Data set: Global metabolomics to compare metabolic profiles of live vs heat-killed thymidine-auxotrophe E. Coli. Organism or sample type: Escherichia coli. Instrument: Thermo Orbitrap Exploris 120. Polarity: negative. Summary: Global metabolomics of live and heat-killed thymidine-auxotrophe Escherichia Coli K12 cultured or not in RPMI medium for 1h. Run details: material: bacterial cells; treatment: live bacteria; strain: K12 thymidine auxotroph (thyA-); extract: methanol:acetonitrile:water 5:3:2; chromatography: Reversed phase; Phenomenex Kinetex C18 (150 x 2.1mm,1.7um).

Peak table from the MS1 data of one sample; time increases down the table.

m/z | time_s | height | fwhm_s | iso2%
448.167 | 121 | 1.4e5 | 2 | -
443.099 | 121 | 1.0e5 | 2 | -
297.244 | 121 | 8.9e4 | 3 | -
375.277 | 121 | 3.7e5 | 2 | -
299.187 | 121 | 2.3e5 | 2 | -
357.228 | 121 | 1.4e5 | 2 | -
155.108 | 121 | 1.3e5 | 6 | -
305.176 | 121 | 2.9e5 | 4 | -
285.065 | 121 | 1.9e5 | 6 | -
155.866 | 121 | 1.8e5 | 7 | -
449.312 | 121 | 1.6e5 | 3 | -
327.218 | 121 | 1.5e5 | 8 | -
83.025 | 121 | 1.4e5 | 2 | -
372.138 | 121 | 1.2e5 | 6 | -
529.305 | 121 | 1.2e5 | 2 | -
585.328 | 121 | 1.0e5 | 2 | -
344.170 | 121 | 8.1e4 | 3 | -
182.989 | 121 | 5.5e4 | 3 | -
497.129 | 122 | 3.2e5 | 9 | -
747.473 | 122 | 2.5e5 | 3 | -
499.126 | 122 | 1.8e5 | 7 | -
424.178 | 122 | 1.6e5 | 1 | -
419.168 | 122 | 1.2e5 | 3 | -
612.386 | 122 | 8.9e4 | 1 | -
397.158 | 122 | 4.4e5 | 3 | 39
237.150 | 122 | 2.6e5 | 3 | -
439.125 | 122 | 2.2e5 | 2 | -
229.145 | 122 | 1.9e5 | 2 | -
723.382 | 122 | 1.4e5 | 1 | -
135.945 | 122 | 1.1e5 | 5 | -
737.625 | 122 | 1.1e5 | 6 | -
311.982 | 122 | 1.1e5 | 4 | -
138.890 | 122 | 1.0e5 | 6 | -
240.059 | 122 | 7.3e5 | 1 | -
311.117 | 122 | 7.1e5 | 12 | -
224.028 | 122 | 2.3e5 | 1 | -
445.138 | 122 | 2.2e5 | 3 | -
443.223 | 122 | 1.9e5 | 8 | -
225.025 | 122 | 1.6e5 | 2 | -
315.254 | 122 | 1.4e5 | 4 | -
411.242 | 122 | 1.3e5 | 1 | -
445.187 | 122 | 4.4e5 | 1 | -
375.277 | 122 | 3.5e5 | 2 | -
283.192 | 122 | 2.1e5 | 4 | -
425.213 | 122 | 1.1e5 | 9 | -
401.273 | 122 | 8.6e4 | 3 | -
501.111 | 123 | 2.5e5 | 14 | -
431.105 | 123 | 1.3e5 | 4 | -
167.837 | 123 | 1.1e5 | 3 | -
409.271 | 123 | 8.7e4 | 4 | -
325.133 | 123 | 8.4e4 | 3 | -
256.236 | 123 | 5.0e5 | 15 | -
353.216 | 123 | 2.6e5 | 2 | -
341.091 | 123 | 2.2e5 | 14 | -
253.217 | 123 | 1.7e5 | 6 | -
503.108 | 123 | 1.4e5 | 2 | -
176.884 | 123 | 1.1e5 | 2 | -
521.119 | 123 | 1.0e5 | 5 | -
430.215 | 123 | 9.1e4 | 2 | -
381.232 | 123 | 7.0e5 | 1 | -
359.262 | 123 | 1.9e5 | 9 | -
351.189 | 123 | 1.6e5 | 4 | -
136.863 | 123 | 1.1e5 | 5 | -
435.242 | 123 | 9.3e4 | 5 | -
255.160 | 123 | 8.3e4 | 2 | -
96.020 | 123 | 8.3e4 | 2 | -
301.202 | 123 | 7.9e4 | 2 | -
321.211 | 124 | 1.8e5 | 2 | -
619.494 | 124 | 1.5e5 | 6 | -
506.137 | 124 | 1.4e5 | 4 | -
255.237 | 124 | 9.3e4 | 2 | -
705.571 | 124 | 8.9e4 | 2 | -
195.139 | 124 | 2.9e5 | 1 | -
358.122 | 124 | 2.4e5 | 4 | -
355.107 | 124 | 2.2e5 | 11 | -
93.824 | 124 | 1.9e5 | 5 | -
444.198 | 124 | 1.5e5 | 7 | -
613.560 | 124 | 1.1e5 | 2 | -
501.201 | 124 | 9.6e4 | 4 | -
381.240 | 124 | 9.1e4 | 5 | -
425.258 | 124 | 3.3e5 | 2 | -
119.947 | 124 | 2.5e5 | 7 | -
351.221 | 124 | 2.1e5 | 2 | -
779.518 | 124 | 1.7e5 | 4 | -
545.209 | 124 | 1.0e5 | 3 | -
277.185 | 124 | 1.0e5 | 1 | -
774.482 | 124 | 8.3e4 | 3 | -
239.094 | 124 | 1.9e5 | 6 | -
407.061 | 124 | 1.8e5 | 5 | -
228.169 | 124 | 1.8e5 | 2 | -
223.134 | 124 | 1.7e5 | 2 | -
456.272 | 124 | 1.4e5 | 2 | -
511.369 | 124 | 1.4e5 | 2 | -
734.615 | 124 | 1.3e5 | 3 | -
505.375 | 124 | 1.2e5 | 2 | -
406.272 | 124 | 1.1e5 | 2 | -
285.207 | 125 | 6.3e5 | 4 | -
421.263 | 125 | 2.5e5 | 8 | -
423.153 | 125 | 1.4e5 | 2 | -
689.496 | 125 | 1.2e5 | 3 | -
373.135 | 125 | 1.1e5 | 5 | -
225.150 | 125 | 9.2e4 | 3 | -
491.191 | 125 | 9.0e4 | 2 | -
349.091 | 125 | 3.2e5 | 11 | -
371.244 | 125 | 2.6e5 | 3 | -
169.123 | 125 | 2.3e5 | 4 | -
161.914 | 125 | 1.7e5 | 5 | -
666.060 | 125 | 1.6e5 | 1 | -
147.019 | 125 | 1.5e5 | 5 | -
395.246 | 125 | 1.3e5 | 3 | -
164.929 | 125 | 1.1e5 | 5 | -
165.019 | 125 | 1.1e5 | 6 | -
299.223 | 125 | 2.4e5 | 2 | -
135.043 | 125 | 2.1e5 | 11 | -
312.117 | 125 | 1.5e5 | 4 | -
504.211 | 125 | 1.5e5 | 2 | -
136.026 | 125 | 1.1e5 | 3 | -
213.186 | 125 | 1.1e5 | 12 | -
431.228 | 125 | 8.9e4 | 2 | -
207.139 | 125 | 1.6e5 | 3 | -
413.175 | 125 | 1.1e5 | 2 | -
367.198 | 125 | 9.0e4 | 3 | -
489.278 | 126 | 3.1e5 | 2 | -
691.512 | 126 | 1.8e5 | 8 | -
425.213 | 126 | 1.7e5 | 4 | -
417.090 | 126 | 1.5e5 | 8 | -
375.277 | 126 | 5.8e5 | 6 | -
241.181 | 126 | 4.0e5 | 7 | -
384.177 | 126 | 2.0e5 | 10 | -
361.242 | 126 | 1.8e5 | 11 | -
147.959 | 126 | 1.5e5 | 73 | -
419.169 | 126 | 1.3e5 | 3 | -
397.236 | 126 | 1.1e5 | 4 | -
102.957 | 126 | 1.0e5 | 2 | -
385.154 | 126 | 9.8e4 | 4 | -
565.396 | 126 | 3.1e5 | 1 | -
459.202 | 126 | 2.6e5 | 2 | -
375.314 | 126 | 2.3e5 | 5 | -
605.479 | 126 | 2.2e5 | 2 | -
614.358 | 126 | 1.9e5 | 2 | -
160.936 | 126 | 1.8e5 | 12 | -
341.252 | 126 | 1.7e5 | 4 | -
243.160 | 126 | 1.5e5 | 4 | -
185.028 | 126 | 1.4e5 | 2 | -
419.168 | 126 | 1.3e5 | 5 | -
663.488 | 126 | 1.2e5 | 2 | -
473.218 | 127 | 6.8e5 | 3 | -
83.025 | 127 | 6.6e5 | 2 | -
389.340 | 127 | 3.3e5 | 2 | -
375.268 | 127 | 2.0e5 | 7 | -
449.174 | 127 | 1.9e5 | 4 | -
507.191 | 127 | 1.9e5 | 8 | -
427.201 | 127 | 1.7e5 | 6 | -
297.207 | 127 | 1.1e5 | 2 | -
375.309 | 127 | 5.2e5 | 2 | -
545.264 | 127 | 3.4e5 | 11 | -
585.492 | 127 | 2.8e5 | 2 | -
443.226 | 127 | 1.5e5 | 5 | -
219.088 | 127 | 1.3e5 | 16 | -
503.108 | 127 | 1.3e5 | 1 | -
418.271 | 127 | 1.2e5 | 2 | -
448.167 | 127 | 1.2e5 | 2 | -
465.253 | 127 | 9.7e4 | 2 | -
366.164 | 127 | 6.4e5 | 17 | -
429.334 | 127 | 2.3e5 | 1 | -
703.598 | 127 | 2.1e5 | 3 | -
167.144 | 127 | 1.7e5 | 2 | -
344.170 | 127 | 1.7e5 | 4 | -
261.985 | 127 | 1.3e5 | 10 | -
457.221 | 127 | 1.2e5 | 2 | -
311.223 | 127 | 2.8e5 | 7 | -
393.223 | 127 | 1.7e5 | 6 | -
297.244 | 127 | 1.4e5 | 5 | -
719.596 | 127 | 1.3e5 | 8 | -
433.263 | 127 | 1.2e5 | 3 | -
678.451 | 127 | 1.1e5 | 3 | -
545.210 | 127 | 1.1e5 | 2 | -
390.293 | 128 | 1.5e5 | 6 | -
257.212 | 128 | 5.3e5 | 2 | -
93.824 | 128 | 3.2e5 | 4 | -
389.344 | 128 | 2.2e5 | 5 | -
194.082 | 128 | 2.2e5 | 2 | -
551.363 | 128 | 2.1e5 | 5 | -
343.231 | 128 | 2.0e5 | 9 | -
525.311 | 128 | 1.6e5 | 5 | -
348.203 | 128 | 1.4e5 | 3 | -
613.401 | 128 | 1.2e5 | 1 | -
76.300 | 128 | 9.4e4 | 3 | -
353.207 | 128 | 5.9e5 | 14 | -
362.282 | 128 | 5.7e5 | 15 | -
429.245 | 128 | 4.1e5 | 7 | -
430.182 | 128 | 2.6e5 | 13 | -
513.238 | 128 | 2.0e5 | 9 | -
385.171 | 128 | 1.8e5 | 11 | -
526.203 | 128 | 4.3e5 | 11 | -
409.271 | 128 | 2.4e5 | 4 | -
468.234 | 128 | 2.4e5 | 8 | -
612.331 | 128 | 1.7e5 | 3 | -
491.061 | 128 | 1.6e5 | 3 | -
87.009 | 128 | 1.4e5 | 3 | -
